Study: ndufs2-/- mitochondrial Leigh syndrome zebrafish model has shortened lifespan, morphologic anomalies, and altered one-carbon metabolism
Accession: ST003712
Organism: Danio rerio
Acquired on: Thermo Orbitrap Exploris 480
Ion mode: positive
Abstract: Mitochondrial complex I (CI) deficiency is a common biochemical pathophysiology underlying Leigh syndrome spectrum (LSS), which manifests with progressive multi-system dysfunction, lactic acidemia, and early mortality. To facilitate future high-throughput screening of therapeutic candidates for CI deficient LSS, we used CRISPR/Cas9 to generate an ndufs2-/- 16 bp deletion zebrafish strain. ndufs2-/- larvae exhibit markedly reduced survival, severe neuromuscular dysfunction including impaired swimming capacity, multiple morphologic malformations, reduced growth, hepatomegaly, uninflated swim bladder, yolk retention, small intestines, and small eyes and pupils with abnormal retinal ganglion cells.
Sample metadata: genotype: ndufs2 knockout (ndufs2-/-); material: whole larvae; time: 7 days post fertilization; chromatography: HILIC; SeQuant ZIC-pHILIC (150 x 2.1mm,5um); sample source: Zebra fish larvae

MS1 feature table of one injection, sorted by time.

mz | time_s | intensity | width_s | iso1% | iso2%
369.053 | 355 | 1.2e5 | 9 | - | -
218.003 | 355 | 1.1e5 | 17 | - | -
244.080 | 355 | 1.0e5 | 7 | - | -
183.062 | 356 | 1.9e6 | 10 | - | -
244.093 | 356 | 7.1e5 | 11 | - | -
200.165 | 356 | 5.0e5 | 36 | 20 | -
456.171 | 356 | 1.7e5 | 9 | - | -
593.218 | 356 | 1.3e5 | 6 | - | -
273.145 | 356 | 1.3e5 | 14 | - | -
478.153 | 356 | 1.2e5 | 7 | - | -
294.084 | 356 | 1.1e5 | 10 | - | -
138.055 | 358 | 5.3e5 | 11 | - | -
347.071 | 358 | 4.5e5 | 10 | 17 | -
135.030 | 358 | 2.4e5 | 9 | - | -
576.095 | 358 | 1.7e5 | 11 | - | -
291.118 | 358 | 1.5e5 | 7 | - | -
239.150 | 358 | 1.5e5 | 36 | - | -
84.045 | 358 | 1.3e5 | 27 | - | -
233.977 | 358 | 1.1e5 | 20 | - | -
333.118 | 358 | 1.0e5 | 9 | - | -
417.125 | 358 | 9.9e4 | 10 | - | -
186.124 | 358 | 9.5e4 | 22 | - | -
196.021 | 359 | 1.7e6 | 13 | 8 | -
112.051 | 359 | 5.0e5 | 13 | - | -
395.143 | 359 | 2.5e5 | 10 | - | -
250.025 | 359 | 2.2e5 | 16 | - | -
246.556 | 359 | 2.1e5 | 6 | - | -
275.075 | 359 | 1.9e5 | 17 | - | -
476.126 | 359 | 1.5e5 | 10 | - | -
166.108 | 359 | 1.5e5 | 56 | - | -
577.091 | 359 | 1.1e5 | 10 | - | -
385.027 | 359 | 1.0e5 | 14 | - | -
187.108 | 359 | 1.0e5 | 24 | - | -
252.058 | 359 | 8.9e4 | 14 | - | -
313.144 | 359 | 8.4e4 | 24 | - | -
211.995 | 361 | 1.6e6 | 16 | 5 | -
341.063 | 361 | 1.4e6 | 16 | 12 | 7
628.185 | 361 | 1.1e6 | 11 | 43 | -
134.082 | 361 | 9.8e5 | 77 | - | -
550.071 | 361 | 4.9e5 | 14 | 16 | 31
529.167 | 361 | 4.0e5 | 11 | 22 | -
227.969 | 361 | 3.9e5 | 14 | - | -
702.211 | 361 | 3.7e5 | 10 | - | -
643.162 | 361 | 3.5e5 | 9 | 33 | -
326.086 | 361 | 3.4e5 | 13 | - | -
680.229 | 361 | 3.3e5 | 10 | 30 | -
363.045 | 361 | 3.3e5 | 14 | - | -
247.167 | 361 | 3.1e5 | 44 | - | -
680.216 | 361 | 2.7e5 | 9 | - | -
534.097 | 361 | 2.4e5 | 9 | - | -
158.118 | 361 | 2.1e5 | 50 | - | -
389.617 | 361 | 2.0e5 | 6 | - | -
718.185 | 361 | 1.8e5 | 9 | - | -
215.066 | 361 | 1.7e5 | 13 | - | -
304.104 | 361 | 1.7e5 | 9 | - | -
325.077 | 361 | 1.3e5 | 10 | - | -
560.121 | 361 | 1.3e5 | 9 | - | -
756.256 | 361 | 1.2e5 | 6 | - | -
184.145 | 361 | 1.1e5 | 21 | - | -
438.068 | 361 | 8.9e4 | 9 | - | -
125.108 | 361 | 8.5e4 | 17 | - | -
356.148 | 362 | 1.0e6 | 11 | 16 | -
191.016 | 362 | 7.9e5 | 20 | - | -
219.117 | 362 | 6.5e5 | 10 | 9 | -
175.036 | 362 | 4.5e5 | 17 | - | -
234.048 | 362 | 2.8e5 | 17 | - | -
194.103 | 362 | 2.7e5 | 9 | - | -
130.065 | 362 | 1.9e5 | 13 | - | -
170.118 | 362 | 1.5e5 | 11 | - | -
551.149 | 362 | 1.2e5 | 11 | - | -
394.095 | 362 | 1.2e5 | 14 | - | -
165.114 | 362 | 1.2e5 | 26 | - | -
212.096 | 363 | 1.8e6 | 7 | - | -
162.113 | 363 | 1.3e6 | 10 | 8 | -
152.060 | 363 | 8.4e5 | 9 | - | -
146.060 | 363 | 7.9e5 | 10 | 12 | -
159.092 | 363 | 6.3e5 | 11 | - | -
204.131 | 363 | 3.9e5 | 9 | - | -
144.081 | 363 | 3.7e5 | 13 | 16 | -
206.095 | 363 | 2.1e5 | 13 | - | -
145.098 | 363 | 1.4e5 | 13 | - | -
305.164 | 363 | 1.2e5 | 9 | - | -
474.128 | 363 | 1.1e5 | 9 | - | -
604.189 | 363 | 1.0e5 | 9 | - | -
330.061 | 363 | 1.0e5 | 10 | - | -
104.053 | 365 | 9.4e5 | 11 | - | -
238.094 | 365 | 5.6e5 | 4 | - | -
135.003 | 365 | 2.5e5 | 14 | - | -
211.114 | 365 | 2.2e5 | 19 | - | -
287.088 | 365 | 1.9e5 | 14 | - | -
206.104 | 365 | 1.8e5 | 7 | - | -
206.041 | 365 | 1.6e5 | 7 | - | -
206.151 | 365 | 1.5e5 | 10 | - | -
220.166 | 365 | 1.2e5 | 9 | - | -
213.993 | 365 | 1.1e5 | 14 | - | -
641.204 | 365 | 1.0e5 | 6 | - | -
158.154 | 365 | 1.0e5 | 34 | - | -
400.112 | 365 | 9.9e4 | 13 | - | -
582.207 | 365 | 9.0e4 | 7 | - | -
148.097 | 366 | 1.5e6 | 13 | 8 | -
